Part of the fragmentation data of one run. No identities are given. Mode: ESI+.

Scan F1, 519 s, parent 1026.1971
239.0939:2%
608.9896:2%
728.9222:4%
742.9717:5%
816.9925:10%
828.6865:2%
831.0423:4%
895.7358:3%
905.0619:25%
923.0767:3%
930.7728:10%
993.1330:31%
1009.1630:10%
1026.1920:100%

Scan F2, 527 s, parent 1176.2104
184.0728:8%
750.6398:3%
751.5653:7%
751.6442:6%
870.6941:61%
876.9595:4%
891.0106:4%
965.0326:20%
1053.1041:42%
1069.1343:57%
1071.1099:4%
1141.1724:5%
1159.1826:14%
1176.2140:100%

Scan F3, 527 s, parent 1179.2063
870.6931:12%
876.9628:7%
965.0338:22%
968.0309:12%
1053.0966:39%
1055.1050:7%
1056.1036:38%
1069.1342:44%
1071.1246:17%
1072.1333:53%
1159.1879:10%
1162.1799:15%
1176.2106:52%
1179.2103:100%

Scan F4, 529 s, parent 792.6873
88.1125:15%
184.0720:1%
310.3080:1%
763.6310:22%
792.6852:100%

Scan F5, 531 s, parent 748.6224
317.2133:3%
335.2278:2%
369.3518:37%
370.3501:2%
579.5400:2%
685.5537:1%
702.5463:3%
703.5593:13%
707.3665:2%
720.5570:3%
720.5994:5%
743.5443:53%
743.6379:4%
748.6242:100%

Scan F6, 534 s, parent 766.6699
88.1121:4%
357.2042:13%
701.5473:7%
725.5486:100%
766.6655:14%

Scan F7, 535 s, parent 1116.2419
184.0735:5%
413.2664:80%
725.5544:14%
782.5696:79%
803.5370:20%
803.6771:23%
905.0723:9%
979.0806:4%
993.1358:21%
1009.1746:18%
1067.1519:4%
1081.2064:6%
1099.2103:8%
1116.2404:100%

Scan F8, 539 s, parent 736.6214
339.2890:6%
369.3525:8%
383.3676:100%
395.3529:9%
579.5349:81%
659.5973:22%
671.5385:13%
694.5400:18%
694.6245:16%
694.6628:5%
701.5788:12%
719.5163:5%
719.5853:14%
736.6281:69%

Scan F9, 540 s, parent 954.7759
184.0720:10%
575.5035:9%
577.5175:5%
601.5197:12%
631.4943:3%
637.4841:3%
655.4953:3%
741.5838:4%
771.4910:4%
830.5684:17%
830.6993:78%
919.7382:6%
937.7442:4%
954.7819:100%

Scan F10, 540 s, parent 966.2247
239.0963:5%
575.4988:7%
577.5235:4%
601.5233:14%
668.9553:6%
683.0063:7%
757.0256:6%
830.7020:15%
845.0983:15%
919.7394:8%
933.1689:25%
949.2061:19%
954.7748:100%
966.2280:82%

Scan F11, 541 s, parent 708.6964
59.0624:3%
252.2690:5%
264.2688:53%
282.2785:8%
369.3442:2%
602.6216:3%
614.6281:13%
632.6334:100%
650.4675:44%
650.6457:14%
708.6999:17%

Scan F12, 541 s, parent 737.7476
88.1128:35%
264.2680:22%
369.3461:9%
384.3712:7%
614.6210:8%
632.6337:100%
650.4680:42%
650.6415:25%
663.4548:14%
708.5112:16%
708.6039:10%
708.6207:17%
708.6948:35%
737.7517:91%

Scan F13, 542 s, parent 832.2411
221.0846:7%
239.0957:5%
281.0519:10%
299.0630:12%
341.0191:4%
355.0705:47%
359.0293:4%
415.0379:7%
429.0897:12%
503.1088:12%
577.1276:6%
815.2154:3%
829.5762:2%
832.2393:100%

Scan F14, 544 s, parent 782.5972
184.0726:32%
347.1766:3%
348.1803:2%
441.2912:3%
442.2949:6%
592.3977:3%
599.5001:2%
648.4621:100%
723.4957:3%

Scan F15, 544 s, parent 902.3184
88.1126:63%
575.5004:2%
603.5308:2%
629.4758:1%
837.2151:25%
843.6229:2%
867.7185:3%
882.7207:4%
883.2501:12%
883.5600:2%
883.6919:5%
883.7318:3%
885.7108:2%
902.3145:100%

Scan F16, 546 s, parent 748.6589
102.1281:10%
184.0723:3%
293.2118:6%
311.2224:6%
369.3504:100%
397.3822:8%
581.5352:4%
647.4575:14%
657.5789:10%
666.6038:4%
678.6683:8%
679.5631:3%
696.5917:32%
696.6846:12%

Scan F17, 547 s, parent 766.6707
88.1127:11%
184.0736:8%
761.5914:77%
766.6707:100%

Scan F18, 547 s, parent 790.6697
88.1125:32%
184.0728:46%
185.0758:5%
761.6004:21%
766.5356:5%
766.6093:33%
766.6710:100%
772.5524:4%
788.1378:3%

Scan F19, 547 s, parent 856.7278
184.0728:17%
761.5084:3%
766.6631:2%
773.5384:2%
779.5108:1%
790.5547:1%
790.6386:37%
791.5535:2%
809.5605:1%
821.5943:1%
856.7150:100%

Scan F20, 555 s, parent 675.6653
360.3518:51%
638.5798:2%
640.6268:100%
641.6900:3%
641.9126:2%
642.2804:6%
642.4777:2%
658.6398:4%
675.6650:12%

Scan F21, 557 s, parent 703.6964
161.1317:1%
184.0740:1%
243.2118:1%
287.2722:1%
303.2313:1%
367.3352:1%
369.3511:18%
640.6245:4%
671.5757:12%
685.5499:1%
701.4471:1%
703.6967:100%

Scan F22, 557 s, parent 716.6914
59.0626:31%
369.3508:4%
640.6257:5%
671.5723:3%
703.5576:12%
703.6963:100%
716.6913:60%

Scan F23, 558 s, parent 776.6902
74.0981:2%
88.1120:14%
184.0723:5%
369.3495:10%
640.6277:24%
671.5753:5%
675.6644:9%
703.5598:9%
703.6966:95%
716.5966:4%
716.6904:100%
734.5753:2%
759.7236:5%

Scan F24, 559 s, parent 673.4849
135.1154:2%
147.1163:2%
161.1334:2%
303.2310:4%
304.2359:2%
305.2077:2%
358.3398:16%
369.3517:17%
370.3561:30%
371.3584:19%
638.6164:100%
639.6249:7%
640.6291:5%

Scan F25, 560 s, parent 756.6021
184.0717:3%
337.2387:2%
343.2265:1%
355.2517:10%
369.3522:5%
373.2622:6%
397.2957:1%
415.3026:1%
671.5742:1%
696.5858:27%
714.5961:2%
745.6226:12%
745.7249:8%
756.6088:100%

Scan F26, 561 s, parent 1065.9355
149.0225:13%
167.0330:4%
279.1595:9%
355.2527:10%
360.3526:5%
373.2628:7%
391.2837:100%
640.6281:67%
675.6633:24%
696.5866:31%
745.6188:3%
756.6092:98%
1048.8657:8%
1065.9397:26%

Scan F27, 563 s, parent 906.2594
221.0850:6%
239.0956:4%
281.0523:5%
295.1042:3%
299.0631:7%
341.0193:6%
355.0711:30%
359.0297:8%
415.0377:3%
429.0893:43%
503.1087:5%
889.2343:4%
903.3531:2%
906.2574:100%

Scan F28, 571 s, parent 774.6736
88.1130:19%
184.0718:2%
369.3502:2%
711.6277:1%
745.6226:1%
746.6283:15%
746.7025:1%
756.5576:2%
772.2039:1%
774.6760:100%

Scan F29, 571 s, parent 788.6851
102.1281:11%
184.0729:56%
185.0764:3%
489.3946:10%
491.4089:13%
517.4269:2%
573.4942:2%
575.5018:7%
599.5026:2%
601.5184:22%
771.6506:3%
774.5548:2%
774.6750:47%
788.6773:100%

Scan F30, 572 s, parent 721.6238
59.0619:10%
317.2088:8%
580.5419:2%
685.5521:70%
721.6231:100%

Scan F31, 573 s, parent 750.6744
88.1127:18%
580.5382:1%
685.5534:3%
721.4761:3%
721.6250:21%
748.2699:1%
750.6749:100%

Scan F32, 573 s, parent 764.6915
102.1276:15%
184.0724:5%
465.3944:4%
467.4094:6%
493.4239:12%
519.4391:7%
547.4713:6%
575.5048:6%
579.5337:9%
617.1832:10%
721.6213:4%
750.5602:21%
750.6750:72%
764.6837:100%

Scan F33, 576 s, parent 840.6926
184.0724:3%
337.2731:2%
543.4401:12%
545.4592:3%
571.4730:2%
597.4893:3%
599.5037:21%
601.5248:1%
782.5678:3%
806.5692:1%
817.6124:57%
822.5637:2%
823.6793:7%
840.7047:100%

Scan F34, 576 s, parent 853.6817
59.0624:5%
184.0724:4%
337.2705:4%
543.4396:17%
545.4583:5%
571.4742:4%
599.5030:28%
782.5664:4%
817.6165:4%
822.5604:3%
823.6830:7%
840.5731:12%
840.7054:100%
853.6843:72%

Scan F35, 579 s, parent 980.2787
221.0841:5%
239.0948:3%
281.0513:8%
295.1032:3%
299.0621:10%
341.0183:4%
355.0703:18%
359.0288:5%
415.0373:5%
429.0891:27%
503.1080:24%
963.2532:5%
963.7292:4%
980.2766:100%

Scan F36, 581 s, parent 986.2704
301.0595:1%
357.0672:1%
431.0869:1%
432.0875:1%
433.0848:1%
505.1051:1%
506.1070:1%
507.1069:1%
578.5212:1%
758.5677:3%
895.6951:27%
969.2515:1%
986.2584:100%

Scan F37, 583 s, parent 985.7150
431.0864:2%
493.4253:2%
601.5179:2%
735.5745:2%
790.6908:9%
871.6782:97%
985.7119:100%

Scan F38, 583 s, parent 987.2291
301.0614:2%
431.0868:2%
677.4705:2%
871.6757:22%
985.2688:20%
985.7068:100%

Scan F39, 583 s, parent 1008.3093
871.6788:10%
985.2621:10%
985.7056:43%
986.2614:10%
986.7033:4%
986.7376:5%
987.2318:100%
987.7136:14%
987.8593:3%
1008.3071:74%

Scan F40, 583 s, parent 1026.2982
59.0623:7%
871.6687:2%
985.2597:7%
985.7070:20%
985.7640:3%
986.2401:6%
986.7090:5%
986.7411:2%
987.2339:45%
987.7143:6%
990.8526:2%
1008.3102:84%
1008.8005:4%
1026.3024:100%

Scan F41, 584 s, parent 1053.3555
88.1124:18%
89.1158:5%
968.7570:4%
987.2322:16%
1008.3135:19%
1026.2985:39%
1049.9249:5%
1050.3511:100%
1050.6477:6%
1050.7703:5%
1050.8241:10%
1050.8671:28%
1051.3558:6%
1053.3495:74%

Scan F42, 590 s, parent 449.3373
59.0617:59%
139.0750:5%
175.1244:7%
205.1209:5%
367.3320:6%
428.3689:5%
429.2325:10%
429.3196:5%
429.3735:100%
445.2229:6%
445.2706:6%
445.3625:28%
445.3842:10%
449.3344:30%

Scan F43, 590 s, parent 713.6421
165.0903:3%
177.0916:4%
233.1567:3%
343.2239:5%
344.2274:4%
345.2362:2%
401.3431:3%
429.3708:21%
543.1494:3%
557.1621:21%
616.1767:100%
676.2266:4%
678.6417:7%
713.6432:53%

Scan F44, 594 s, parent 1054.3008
221.0842:5%
239.0945:3%
281.0513:7%
295.1031:4%
299.0621:7%
341.0181:3%
355.0695:24%
415.0363:4%
429.0883:18%
503.1074:16%
577.1257:5%
923.7084:8%
1037.2705:7%
1054.2921:100%

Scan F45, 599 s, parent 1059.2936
355.0703:2%
356.0691:2%
357.0690:3%
358.0706:2%
645.4922:2%
669.4900:3%
949.7271:68%
973.7279:58%
973.8013:100%
1042.2540:3%
1059.2953:91%

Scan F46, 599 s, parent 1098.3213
59.0617:4%
355.0705:3%
356.0720:3%
358.0700:3%
431.0879:2%
506.1073:3%
949.7199:23%
973.7239:41%
973.8045:42%
1058.8881:4%
1059.2928:100%
1059.6862:3%
1059.8795:4%
1098.3201:83%

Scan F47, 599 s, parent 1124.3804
88.1133:9%
915.8196:3%
949.7336:9%
973.7189:11%
973.7886:13%
1059.2915:26%
1059.8704:3%
1080.9032:5%
1097.8553:4%
1097.9070:9%
1098.3202:100%
1098.8928:15%
1098.9694:4%
1124.3691:46%

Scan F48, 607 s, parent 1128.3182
221.0844:4%
239.0948:3%
281.0514:5%
295.1033:4%
299.0621:6%
355.0704:21%
359.0286:3%
369.1223:3%
415.0368:3%
429.0887:25%
503.1075:10%
577.1260:3%
1111.2894:9%
1128.3115:100%

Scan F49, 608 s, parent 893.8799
547.4761:25%
549.4866:100%
573.4850:51%
575.5021:20%
592.3731:13%
621.4859:27%
623.4995:17%
625.5201:22%
806.5699:26%
846.6765:58%
858.7083:44%
858.7385:12%
876.7247:40%
877.7271:33%

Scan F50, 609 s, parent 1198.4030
88.1125:17%
1169.3386:100%
1170.3352:3%
1198.3936:67%

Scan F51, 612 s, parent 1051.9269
184.0725:15%
269.2250:1%
339.2887:5%
599.5009:2%
601.5152:4%
623.5003:2%
625.5179:23%
647.5016:4%
649.5172:2%
769.6563:1%
795.6718:2%
929.7554:3%
946.7841:6%
1051.9141:100%

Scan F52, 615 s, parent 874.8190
573.4879:10%
574.4917:36%
575.4988:68%
576.5056:96%
577.5085:100%
599.5037:19%
600.5071:62%
601.5105:75%
602.5225:38%
603.5255:45%
839.7412:8%
851.7112:8%
857.7501:74%
871.9733:6%

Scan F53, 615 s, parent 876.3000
574.4885:20%
575.4990:44%
576.5056:80%
577.5098:100%
578.5134:31%
579.5182:8%
599.5034:9%
600.5067:36%
601.5109:56%
602.5197:34%
603.5226:33%
604.5274:9%
857.7508:10%
858.7527:12%

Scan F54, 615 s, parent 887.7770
575.4946:23%
576.5031:53%
577.5079:76%
578.5136:59%
579.5169:21%
600.5046:17%
601.5135:41%
602.5143:36%
603.5206:26%
604.5342:15%
858.7479:21%
875.7797:93%
876.7809:96%
887.7795:100%

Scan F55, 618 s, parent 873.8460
263.2368:5%
573.4877:22%
574.4906:41%
575.5012:71%
576.5040:100%
577.5166:19%
578.5211:29%
599.5026:50%
600.5059:81%
601.5190:18%
602.5215:36%
838.7355:9%
856.7452:69%
870.9738:6%

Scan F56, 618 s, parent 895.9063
549.4882:7%
551.4983:8%
575.5060:9%
577.5178:3%
597.4850:3%
599.5057:3%
623.5032:9%
625.5217:2%
877.7258:100%
879.7444:5%
893.7043:36%
893.8486:3%

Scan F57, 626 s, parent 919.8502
88.1129:6%
612.8862:2%
613.8926:44%
614.8969:100%
615.8996:39%
919.8520:30%

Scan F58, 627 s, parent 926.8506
339.2899:9%
340.2933:9%
602.5232:8%
603.5340:37%
604.5399:100%
605.5430:98%
614.8971:14%
615.9000:8%
625.5179:14%
626.5239:40%
627.5273:49%
653.5432:7%
909.7842:56%
920.3613:7%

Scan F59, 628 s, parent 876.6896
263.2371:3%
575.5032:34%
576.5063:93%
577.5101:100%
578.5211:73%
579.5247:69%
601.5203:26%
602.5225:87%
603.5258:92%
604.5385:17%
605.5417:19%
841.7552:4%
859.7667:27%
873.9779:5%

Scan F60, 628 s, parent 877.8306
575.5032:13%
576.5076:53%
577.5120:100%
578.5175:94%
579.5262:65%
580.5289:38%
601.5200:9%
602.5240:43%
603.5278:83%
604.5314:62%
605.5423:13%
606.5433:9%
860.7701:17%
874.9863:3%

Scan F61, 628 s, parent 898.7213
203.1789:3%
269.2265:5%
287.2375:8%
313.2736:7%
339.2892:5%
551.5034:28%
575.5050:5%
577.5203:100%
597.4880:3%
599.5038:22%
601.5201:6%
625.5206:35%
879.7428:66%
881.7595:22%

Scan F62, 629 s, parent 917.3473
611.8801:15%
612.8848:100%
613.8918:67%
614.8970:8%
917.3436:92%

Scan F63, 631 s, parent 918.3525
612.8861:19%
613.8907:100%
614.8990:20%
915.4002:2%
918.3500:91%

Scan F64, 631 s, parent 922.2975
612.8837:11%
613.8911:100%
614.8959:13%
918.3511:8%
922.3025:27%

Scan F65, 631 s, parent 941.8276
59.0624:11%
612.8879:4%
613.8908:31%
614.8937:3%
615.8967:3%
616.8957:4%
617.9029:2%
918.3555:2%
921.7289:3%
922.2987:71%
922.7311:9%
941.8271:100%

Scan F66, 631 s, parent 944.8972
88.1129:86%
613.8875:10%
614.8928:2%
918.3502:2%
921.7262:2%
922.3021:28%
922.7436:8%
941.8263:100%
942.3479:4%

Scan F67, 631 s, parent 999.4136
102.1273:5%
941.8256:5%
944.7975:4%
944.8596:32%
945.3681:3%
984.4109:2%
984.7968:8%
984.8968:100%
985.4053:11%
999.4252:14%

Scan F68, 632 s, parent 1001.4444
102.1278:31%
625.5191:18%
651.5381:9%
653.5485:65%
654.5538:15%
655.5707:8%
679.5664:23%
680.5649:8%
983.7986:17%
984.8028:11%
984.8940:41%
985.4112:7%
999.4233:11%
1001.4425:100%

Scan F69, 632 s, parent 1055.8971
421.2010:6%
477.2653:7%
533.3265:9%
653.5493:2%
757.6125:23%
785.6077:100%
1000.8344:10%
1001.4398:5%
1001.8361:10%
1055.9019:72%

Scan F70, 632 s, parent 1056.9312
393.2072:2%
421.2006:9%
422.2066:3%
431.2584:2%
477.2623:14%
478.2694:4%
533.3279:15%
534.3293:6%
757.6118:27%
758.6152:26%
785.6073:100%
786.6121:97%

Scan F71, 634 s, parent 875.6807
551.5024:7%
552.5063:12%
574.4910:3%
575.5033:48%
576.5071:93%
577.5187:41%
578.5225:78%
601.5192:43%
602.5229:100%
603.5352:7%
604.5364:16%
858.7618:17%
867.7411:21%
872.9795:3%

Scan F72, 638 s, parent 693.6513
147.1152:3%
161.1320:3%
162.1355:2%
244.2129:2%
369.3513:29%
370.3553:88%
371.3588:100%
372.3613:41%
673.5939:10%
676.5996:2%

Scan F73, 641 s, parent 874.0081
575.5042:7%
576.5040:2%
577.5214:5%
601.5202:3%
603.5342:100%

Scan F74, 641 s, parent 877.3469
265.2538:3%
575.5055:7%
576.5091:6%
577.5190:100%
578.5226:69%
579.5348:5%
580.5383:4%
603.5350:79%
604.5395:56%
860.7800:4%
874.9889:2%

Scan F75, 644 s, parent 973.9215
88.1121:43%
89.1149:5%
603.5377:3%
625.5188:2%
907.7734:100%

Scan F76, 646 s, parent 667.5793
135.1165:3%
147.1168:4%
161.1324:4%
175.1480:2%
243.2106:3%
369.3520:88%
370.3557:100%

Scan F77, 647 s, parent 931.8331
577.5200:9%
599.5057:5%
601.5186:7%
603.5330:10%
605.5490:7%
629.5499:21%
631.5628:21%
632.5663:8%
633.5759:5%
655.5677:8%
911.8087:6%
914.8200:6%
928.8329:23%
931.8461:100%

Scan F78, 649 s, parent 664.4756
333.2750:2%
347.2905:3%
361.3071:9%
369.3515:25%
373.3091:4%
495.2680:2%
496.2689:3%
551.3348:2%
552.3286:2%
562.4001:2%
647.5359:5%
649.5888:100%

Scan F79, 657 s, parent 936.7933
88.1133:100%
591.5694:14%
933.8790:5%

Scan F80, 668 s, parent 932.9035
575.5042:8%
577.5198:28%
603.5355:48%
605.5510:22%
631.5670:24%
633.5812:100%
635.5984:11%
659.5983:39%
915.8389:5%
929.8687:3%

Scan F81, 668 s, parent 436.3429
57.0733:6%
71.0829:7%
88.1126:12%
102.1245:3%
102.1308:2%
113.1342:8%
149.0232:100%
149.0504:4%
167.0333:22%
209.0859:3%
279.1567:17%
391.2822:82%
419.3388:6%

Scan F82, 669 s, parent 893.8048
565.5516:1%
589.5536:9%
591.5706:12%
593.5826:5%
601.5173:3%
607.5649:2%
615.5736:3%
617.5812:1%
846.6779:3%
858.7075:1%
871.8124:4%
876.7226:1%
888.8361:18%
893.7921:100%

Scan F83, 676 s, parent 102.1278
57.0734:1%
58.0668:2%
60.0468:34%
60.0833:25%
74.0978:2%
102.1295:100%

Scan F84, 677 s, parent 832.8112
184.0717:15%
369.3517:10%
533.5365:3%
535.5442:20%
559.5415:22%
561.5523:2%
625.5165:5%
661.5897:11%
749.4869:2%
773.5018:3%
808.5848:100%
815.7927:2%
832.8123:40%

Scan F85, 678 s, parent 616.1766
102.1294:2%
251.0474:2%
307.1112:7%
325.2112:7%
363.1733:17%
419.2334:5%
475.2925:10%
492.1620:3%
492.2115:2%
492.4003:36%
492.4347:6%
557.1520:5%
599.4448:2%
616.1761:100%

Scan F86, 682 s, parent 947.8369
577.5212:5%
594.5897:2%
599.4997:3%
601.5125:4%
619.6028:3%
635.5957:4%
643.6013:12%
645.6161:32%
661.6136:6%
921.8250:4%
925.8578:9%
934.8790:20%
942.8848:33%
947.8427:100%

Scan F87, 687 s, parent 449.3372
59.0619:18%
163.1122:3%
165.0914:12%
177.0894:3%
205.1205:3%
411.3585:2%
413.2592:2%
429.2451:2%
429.3730:100%

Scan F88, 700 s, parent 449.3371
59.0618:100%
102.1280:6%
149.0222:19%
191.0717:2%
191.0873:2%
279.1695:2%
391.2889:30%
392.9707:3%
406.9904:3%
419.3095:3%
436.2387:6%
436.2722:7%
436.2976:3%
436.3377:31%

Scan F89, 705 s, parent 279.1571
88.1123:19%
98.9751:47%
116.9853:21%
134.9958:13%
149.0223:100%
158.9955:12%
159.0317:10%
177.0063:30%
177.0423:39%
195.0168:53%
195.0531:37%
219.0556:39%
237.0635:19%
279.1568:10%

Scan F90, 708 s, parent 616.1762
301.1436:3%
413.2665:44%
498.1502:2%
557.1642:13%
599.4310:1%
616.1771:100%

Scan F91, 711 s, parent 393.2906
57.0717:3%
71.0870:5%
149.0225:100%
150.0260:84%
151.0276:56%
167.0325:12%
168.0365:14%
169.0383:11%
279.1590:3%
280.1621:7%
281.1639:10%
306.1960:3%
383.3305:47%
393.2914:59%

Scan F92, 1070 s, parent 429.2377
59.0609:1%
88.1105:2%
128.9521:1%
165.0927:1%
178.9594:1%
238.8908:2%
260.9619:1%
299.0273:1%
343.0083:1%
383.3307:12%
384.3320:6%
429.2414:100%

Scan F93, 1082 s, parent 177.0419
54.9902:7%
56.9685:9%
71.9497:17%
95.0968:12%
98.9759:100%
116.9853:34%
118.0877:7%
119.0868:17%
121.0268:3%
134.9960:48%
149.0232:6%
149.0357:11%
177.0446:58%

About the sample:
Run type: pooled QC
Title: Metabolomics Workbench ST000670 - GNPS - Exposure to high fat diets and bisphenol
